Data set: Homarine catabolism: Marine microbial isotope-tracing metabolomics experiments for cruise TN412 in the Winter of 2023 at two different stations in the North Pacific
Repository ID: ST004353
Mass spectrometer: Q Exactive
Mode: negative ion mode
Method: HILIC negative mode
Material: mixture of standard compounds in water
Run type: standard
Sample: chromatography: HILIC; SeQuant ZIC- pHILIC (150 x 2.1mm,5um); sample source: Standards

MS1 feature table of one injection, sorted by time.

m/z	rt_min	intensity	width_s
61.027	21.07	7.6e4	10
196.941	21.09	6.8e4	6
169.098	21.09	3.8e4	31
150.066	21.10	5.6e4	13
93.008	21.10	4.1e4	11
157.051	21.10	4.0e4	8
165.040	21.10	3.1e4	6
102.027	21.12	5.1e4	17
135.970	21.12	2.9e4	9
283.629	21.15	4.5e4	23
237.124	21.17	4.3e4	12
222.915	21.17	3.3e4	13
99.008	21.17	3.0e4	10
123.934	21.17	2.7e4	5
175.950	21.20	4.6e4	27
177.942	21.20	4.1e4	11
140.965	21.20	2.9e4	7
107.035	21.21	1.8e5	4
82.029	21.21	7.7e4	5
122.966	21.23	4.9e4	27
288.908	21.23	4.1e4	10
214.080	21.24	1.9e5	62
114.935	21.24	4.6e4	17
61.009	21.24	4.5e4	13
95.979	21.24	3.2e4	14
249.150	21.24	3.0e4	7
196.928	21.28	4.5e4	17
234.945	21.28	3.4e4	9
157.086	21.28	2.4e4	4
138.941	21.31	3.5e4	14
212.950	21.32	3.3e4	11
237.124	21.39	5.3e4	14
162.959	21.40	3.3e4	16
157.011	21.42	4.2e4	19
61.027	21.43	7.6e4	21
169.098	21.43	4.1e4	67
151.039	21.45	4.5e4	13
74.024	21.46	5.9e4	105
112.998	21.46	5.5e4	23
72.008	21.46	4.0e4	21
